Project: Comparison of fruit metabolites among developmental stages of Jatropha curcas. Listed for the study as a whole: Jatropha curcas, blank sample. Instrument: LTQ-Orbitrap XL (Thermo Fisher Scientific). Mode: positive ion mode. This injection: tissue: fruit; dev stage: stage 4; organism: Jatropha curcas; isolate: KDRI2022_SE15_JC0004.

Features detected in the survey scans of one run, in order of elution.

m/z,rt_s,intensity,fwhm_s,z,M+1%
102.055,359,4.1e5,13,-,-
289.103,359,2.0e5,10,-,-
170.058,359,1.1e5,8,-,-
328.124,359,1.1e5,8,-,-
105.104,359,9.9e4,10,-,-
225.016,359,9.5e4,15,-,-
132.066,359,8.3e4,8,-,-
184.070,359,8.3e4,6,-,-
184.077,359,7.9e4,8,-,-
104.112,359,7.4e4,10,-,-
244.093,359,7.3e4,8,-,-
184.070,359,7.0e4,6,-,-
104.101,359,6.0e4,8,-,-
104.100,359,5.0e4,6,-,-
104.114,359,4.9e4,6,-,-
415.067,359,4.7e4,11,-,-
441.101,360,1.6e5,20,-,-
541.198,360,7.3e4,7,-,-
219.032,360,4.9e4,10,-,-
149.058,360,4.7e4,8,-,-
361.134,362,4.3e5,11,1,10
540.613,362,2.0e5,27,3,90
197.066,362,1.9e5,11,-,-
341.108,362,1.5e5,11,-,-
221.113,362,1.1e5,11,-,-
148.055,362,8.1e4,7,-,-
148.066,362,7.7e4,8,-,-
155.011,362,7.3e4,13,-,-
359.119,362,5.2e4,11,-,-
275.053,362,4.9e4,10,-,-
491.083,362,4.5e4,8,-,-
179.055,363,5.0e5,13,1,9
115.039,363,1.9e5,11,-,-
401.087,363,1.4e5,17,-,-
157.050,363,1.4e5,17,-,-
160.061,363,8.6e4,19,-,-
240.108,363,4.6e4,13,-,-
309.129,365,3.3e5,11,1,14
281.123,365,2.4e5,16,1,14
241.128,365,2.2e5,13,1,10
411.090,365,2.1e5,13,-,-
165.076,365,1.8e5,10,-,-
475.088,365,1.5e5,20,-,-
372.119,365,1.2e5,20,-,-
109.029,365,1.2e5,14,-,-
147.065,365,1.2e5,11,-,-
262.104,365,1.1e5,16,-,-
175.060,365,9.8e4,10,-,-
176.103,365,8.7e4,8,-,-
214.092,365,7.6e4,13,-,-
129.055,365,6.9e4,14,-,-
401.129,365,6.8e4,16,-,-
373.134,365,6.4e4,8,-,-
388.094,365,6.2e4,16,-,-
390.161,365,5.7e4,13,-,-
194.048,365,4.9e4,10,-,-
166.053,367,3.6e5,8,1,9
239.076,367,2.8e5,16,1,10
490.177,367,2.7e5,19,1,22
355.124,367,2.7e5,13,1,15
177.076,367,2.6e5,9,-,-
380.108,367,1.9e5,17,2,28
434.187,367,1.6e5,11,-,-
181.071,367,1.4e5,11,-,-
164.092,367,1.3e5,11,-,-
205.071,367,1.3e5,13,-,-
141.055,367,1.2e5,11,-,-
253.128,367,1.2e5,19,-,-
144.066,367,1.1e5,16,-,-
221.042,367,6.6e4,10,-,-
159.065,367,6.6e4,17,-,-
238.092,367,5.4e4,13,-,-
385.134,367,5.0e4,13,-,-
753.207,367,4.5e4,9,-,-
563.140,367,4.4e4,10,-,-
266.124,368,4.9e5,9,1,12
221.066,368,3.5e5,16,-,-
219.171,368,2.6e5,8,-,-
167.034,368,1.7e5,16,-,-
226.129,368,1.5e5,17,-,-
115.087,368,1.2e5,9,-,-
385.171,368,1.1e5,16,-,-
155.034,368,1.1e5,14,-,-
608.240,368,8.2e4,8,-,-
194.103,368,6.4e4,8,-,-
282.118,368,5.4e4,13,-,-
319.103,368,4.9e4,9,-,-
187.037,368,4.9e4,13,-,-
185.045,370,5.0e5,16,1,10
271.081,370,3.9e5,9,1,15
363.069,370,2.9e5,8,-,-
259.081,370,2.7e5,11,1,11
307.103,370,2.2e5,9,-,-
487.166,370,2.1e5,16,1,22
705.186,370,2.0e5,8,1,25
253.071,370,1.7e5,9,-,-
298.062,370,1.3e5,12,-,-
113.023,370,1.3e5,14,-,-
649.219,370,1.2e5,13,1,31
279.119,370,9.0e4,9,-,-
